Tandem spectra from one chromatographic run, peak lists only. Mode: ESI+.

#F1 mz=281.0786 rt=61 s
MZ        I(rel)
-------------------
120.079   6
130.044   6
163.061   5
176.033   8
217.024   8
221.120   6
229.087   8
247.077   6
269.055   8
281.079   100

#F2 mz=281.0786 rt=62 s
MZ        I(rel)
-------------------
85.031    12
91.053    7
105.036   10
122.995   8
130.069   9
148.080   8
173.139   8
222.096   8
235.090   8
281.080   100

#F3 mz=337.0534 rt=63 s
MZ        I(rel)
-------------------
91.053    3
121.097   3
123.114   2
127.038   3
147.045   5
199.073   2
203.181   3
259.093   2
333.082   2
337.055   100

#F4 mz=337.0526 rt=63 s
MZ        I(rel)
-------------------
105.033   6
147.043   13
158.994   3
174.023   4
185.045   3
187.009   2
215.015   4
229.081   2
319.044   5
337.053   100

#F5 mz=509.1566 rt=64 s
MZ        I(rel)
-------------------
185.040   14
227.088   5
243.173   5
251.067   43
252.070   7
269.079   5
281.078   100
282.083   15
299.088   20
345.243   7

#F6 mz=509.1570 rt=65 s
MZ        I(rel)
-------------------
185.048   5
242.101   3
251.069   43
265.157   4
269.078   8
281.080   100
282.081   19
299.089   20
300.088   4
345.246   5

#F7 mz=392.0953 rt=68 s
MZ        I(rel)
-------------------
127.038   7
143.033   1
177.056   1
203.052   4
213.043   1
230.043   18
231.045   3
232.096   2
234.114   3
392.097   100

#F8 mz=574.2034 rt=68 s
MZ        I(rel)
-------------------
81.030    10
146.060   39
188.071   100
205.097   81
206.098   11
243.171   14
259.094   10
345.241   34
346.245   10
349.142   39

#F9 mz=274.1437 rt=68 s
MZ        I(rel)
-------------------
83.048    7
144.079   11
172.075   46
202.086   71
203.090   10
224.105   15
226.085   9
256.136   35
257.139   11
274.146   100

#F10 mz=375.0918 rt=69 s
MZ        I(rel)
-------------------
127.038   100
147.044   51
148.046   4
163.038   4
169.026   4
195.120   4
233.027   8
289.051   12
373.113   7
375.090   38

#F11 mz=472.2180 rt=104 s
MZ        I(rel)
-------------------
160.075   4
175.038   7
176.070   29
177.073   5
207.063   15
208.068   3
222.079   6
229.084   6
469.161   4
472.219   100

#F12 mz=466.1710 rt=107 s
MZ        I(rel)
-------------------
174.092   7
176.071   54
200.107   13
207.053   8
218.118   26
222.077   13
289.054   7
380.170   25
422.183   15
466.171   100

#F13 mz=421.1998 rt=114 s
MZ        I(rel)
-------------------
85.028    18
106.027   7
176.074   9
188.070   6
199.096   17
242.119   11
268.083   9
404.094   8
419.231   6
421.200   100

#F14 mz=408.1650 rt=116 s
MZ        I(rel)
-------------------
121.031   11
145.050   11
162.056   12
163.039   80
174.056   36
228.103   92
229.104   16
246.112   57
389.139   11
408.169   100

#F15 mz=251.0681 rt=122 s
MZ        I(rel)
-------------------
107.084   17
121.026   16
135.068   22
159.081   23
177.056   18
204.099   18
205.087   17
206.079   21
249.115   23
251.069   100

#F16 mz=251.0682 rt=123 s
MZ        I(rel)
-------------------
121.063   20
136.118   16
147.040   17
175.037   14
193.085   18
195.068   14
205.083   15
216.113   21
232.105   20
251.070   100

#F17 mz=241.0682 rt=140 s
MZ        I(rel)
-------------------
105.032   62
173.058   6
181.046   28
186.041   5
189.053   21
191.001   6
201.057   5
224.108   17
225.109   7
241.069   100

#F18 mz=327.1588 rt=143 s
MZ        I(rel)
-------------------
211.074   9
217.052   7
239.071   28
241.049   9
253.088   6
271.097   20
272.100   7
285.113   18
297.112   17
327.161   100

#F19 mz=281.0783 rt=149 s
MZ        I(rel)
-------------------
121.027   16
137.065   14
144.082   14
157.065   13
158.999   14
175.074   17
203.067   15
209.045   20
263.086   37
281.081   100

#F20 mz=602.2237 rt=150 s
MZ        I(rel)
-------------------
175.062   7
189.079   8
190.086   14
207.065   7
232.096   13
234.112   100
235.116   16
396.164   17
600.242   14
602.225   64

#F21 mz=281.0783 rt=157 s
MZ        I(rel)
-------------------
123.079   7
136.047   8
173.029   8
175.075   12
180.082   10
216.130   8
244.157   10
263.093   16
264.083   8
281.079   100

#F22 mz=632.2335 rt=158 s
MZ        I(rel)
-------------------
177.055   5
203.069   5
204.063   6
205.072   12
207.065   8
220.097   8
224.106   4
264.123   100
265.126   14
632.233   34

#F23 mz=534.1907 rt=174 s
MZ        I(rel)
-------------------
141.011   9
175.039   11
185.003   7
207.064   25
229.084   7
244.075   38
245.078   10
287.056   8
290.117   100
291.120   14

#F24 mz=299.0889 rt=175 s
MZ        I(rel)
-------------------
84.043    12
143.017   8
175.038   49
231.105   19
244.056   13
256.059   10
261.063   8
268.061   8
272.051   11
299.091   100

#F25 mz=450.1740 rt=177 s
MZ        I(rel)
-------------------
113.020   16
202.089   6
206.081   10
272.129   19
288.120   69
289.124   16
290.137   10
317.069   4
434.177   3
450.175   100

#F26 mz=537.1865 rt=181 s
MZ        I(rel)
-------------------
176.070   36
200.070   46
203.070   16
207.065   17
218.081   49
259.098   22
281.079   48
344.115   21
362.129   25
537.189   100

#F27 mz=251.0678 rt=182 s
MZ        I(rel)
-------------------
80.057    11
82.035    11
113.063   15
114.066   13
148.032   10
166.046   13
220.069   14
227.072   11
238.052   14
251.069   100

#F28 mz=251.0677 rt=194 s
MZ        I(rel)
-------------------
85.064    23
109.064   18
119.084   18
128.047   20
175.027   20
189.078   27
214.057   16
232.065   27
249.117   26
251.070   100

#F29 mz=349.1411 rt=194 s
MZ        I(rel)
-------------------
135.037   5
175.038   6
185.127   6
198.090   7
203.070   6
204.099   7
207.067   7
322.032   7
337.054   9
349.142   100

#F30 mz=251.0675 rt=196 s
MZ        I(rel)
-------------------
97.024    13
123.039   14
127.033   16
159.039   13
159.115   13
174.056   12
180.030   14
195.064   16
207.027   15
251.068   100

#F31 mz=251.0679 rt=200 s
MZ        I(rel)
-------------------
121.027   34
158.991   18
164.113   17
191.027   15
195.064   23
219.091   14
230.080   14
233.124   21
233.160   13
251.067   100

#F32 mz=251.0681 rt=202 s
MZ        I(rel)
-------------------
105.032   29
121.029   28
133.100   8
166.018   9
166.049   100
166.084   7
167.051   10
187.066   8
201.166   8
251.068   83

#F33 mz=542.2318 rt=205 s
MZ        I(rel)
-------------------
121.030   35
127.032   35
186.106   33
230.095   100
231.098   17
281.080   61
299.085   11
539.286   19
540.279   10
542.229   10

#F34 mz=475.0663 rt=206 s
MZ        I(rel)
-------------------
175.038   9
203.069   17
229.084   18
251.071   9
267.061   11
285.073   9
310.102   9
343.068   5
472.143   12
475.068   100

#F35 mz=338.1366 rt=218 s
MZ        I(rel)
-------------------
133.100   14
134.058   15
207.101   14
244.064   15
245.074   19
249.103   17
298.077   15
308.132   16
315.095   25
338.140   100

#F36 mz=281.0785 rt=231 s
MZ        I(rel)
-------------------
121.028   18
133.103   16
159.115   19
181.087   13
201.092   14
209.088   17
219.169   17
244.101   13
245.079   22
281.081   100

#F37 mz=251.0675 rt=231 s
MZ        I(rel)
-------------------
105.033   29
132.092   15
146.102   14
165.055   19
173.101   16
188.098   14
234.071   18
235.166   18
236.119   14
251.065   100

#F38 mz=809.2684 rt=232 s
MZ        I(rel)
-------------------
105.032   10
134.059   8
176.070   100
177.075   10
224.108   25
242.119   7
274.069   8
568.162   16
586.179   7
809.273   14

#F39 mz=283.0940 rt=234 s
MZ        I(rel)
-------------------
156.081   64
170.099   10
183.061   11
198.091   41
200.105   8
213.039   98
214.046   19
236.145   9
268.131   14
283.095   100

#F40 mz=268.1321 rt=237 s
MZ        I(rel)
-------------------
156.083   23
168.079   23
195.063   18
198.126   28
210.093   22
224.104   18
225.115   22
226.085   21
240.142   29
268.130   100

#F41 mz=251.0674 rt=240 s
MZ        I(rel)
-------------------
119.081   9
120.078   8
131.087   11
139.109   9
143.084   8
171.079   9
178.073   9
206.066   10
238.086   11
251.066   100

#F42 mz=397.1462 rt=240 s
MZ        I(rel)
-------------------
146.059   2
166.051   5
189.053   2
231.153   2
235.060   2
247.103   2
325.126   20
395.207   4
395.236   2
397.147   100

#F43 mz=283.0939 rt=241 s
MZ        I(rel)
-------------------
180.081   8
181.088   22
182.095   5
183.103   6
196.112   100
197.116   15
226.122   8
248.145   5
266.155   10
283.095   62

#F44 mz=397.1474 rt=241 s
MZ        I(rel)
-------------------
99.045    5
105.032   6
117.070   4
227.133   4
255.105   5
325.074   5
325.122   19
374.658   4
395.246   5
397.146   100

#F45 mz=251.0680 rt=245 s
MZ        I(rel)
-------------------
123.081   15
129.070   14
154.028   20
159.115   15
182.095   14
189.158   18
193.085   15
196.058   15
233.114   16
251.066   100

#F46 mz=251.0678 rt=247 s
MZ        I(rel)
-------------------
90.091    16
142.063   14
157.060   17
177.058   14
191.071   15
195.060   30
209.138   14
215.148   16
222.071   24
251.069   100

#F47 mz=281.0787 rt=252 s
MZ        I(rel)
-------------------
114.054   33
145.065   9
150.056   66
167.060   14
194.095   15
216.126   10
220.134   15
233.111   12
252.107   10
281.075   100

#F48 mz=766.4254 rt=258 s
MZ        I(rel)
-------------------
134.059   19
159.090   11
189.053   9
219.066   13
256.145   17
273.064   9
275.091   100
284.136   25
355.176   20
766.428   77

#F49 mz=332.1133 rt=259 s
MZ        I(rel)
-------------------
256.059   9
259.044   15
260.056   24
274.068   9
302.064   23
316.056   15
317.060   7
317.089   65
318.090   12
332.112   100

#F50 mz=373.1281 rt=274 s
MZ        I(rel)
-------------------
300.087   6
315.081   8
327.103   6
342.071   7
343.080   57
344.087   6
358.106   12
360.078   6
371.131   32
373.129   100

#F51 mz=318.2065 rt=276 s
MZ        I(rel)
-------------------
85.064    84
117.056   4
132.079   4
150.092   18
169.123   100
170.125   7
174.127   4
238.107   5
283.101   13
318.208   25

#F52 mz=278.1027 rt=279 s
MZ        I(rel)
-------------------
81.033    3
85.065    2
95.049    4
113.059   24
121.028   15
133.027   2
148.038   4
166.050   100
167.054   11
278.103   8

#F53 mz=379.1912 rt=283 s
MZ        I(rel)
-------------------
81.070    2
95.011    10
159.008   100
160.011   4
161.005   6
277.174   1
313.144   5
314.141   2
377.230   2
379.190   15

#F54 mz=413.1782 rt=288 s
MZ        I(rel)
-------------------
116.075   3
133.100   5
181.097   5
189.162   4
195.064   6
213.067   5
223.091   7
299.103   8
309.127   10
413.177   100

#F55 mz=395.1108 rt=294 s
MZ        I(rel)
-------------------
145.095   3
161.133   7
202.993   3
273.071   3
352.161   4
365.070   9
380.089   10
393.139   3
393.222   14
395.112   100

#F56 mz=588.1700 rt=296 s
MZ        I(rel)
-------------------
198.124   14
261.181   23
272.057   12
272.096   12
286.070   18
310.067   31
325.091   30
340.117   100
341.116   15
588.174   79

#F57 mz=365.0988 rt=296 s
MZ        I(rel)
-------------------
85.063    27
98.973    32
231.049   34
234.049   31
243.063   100
261.034   29
261.078   81
333.076   34
363.235   30
365.094   90

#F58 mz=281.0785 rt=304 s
MZ        I(rel)
-------------------
83.043    2
105.038   2
125.097   2
175.042   6
191.031   3
192.139   2
220.122   3
224.137   2
242.041   4
281.079   100

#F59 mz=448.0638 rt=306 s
MZ        I(rel)
-------------------
134.061   3
136.020   4
165.976   6
194.009   100
195.012   12
196.005   7
281.078   40
282.077   4
283.070   3
448.065   22

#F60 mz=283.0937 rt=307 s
MZ        I(rel)
-------------------
142.068   21
143.024   22
175.038   29
222.093   24
225.045   24
254.052   26
267.106   41
281.079   73
281.153   28
283.097   100

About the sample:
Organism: Citrus sinensis
Mass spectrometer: maXis 4G
Preparation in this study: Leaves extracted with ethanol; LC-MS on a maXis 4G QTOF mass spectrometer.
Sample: method: maXis 4G LC-MS; extract: ethanol; material: leaf
Title: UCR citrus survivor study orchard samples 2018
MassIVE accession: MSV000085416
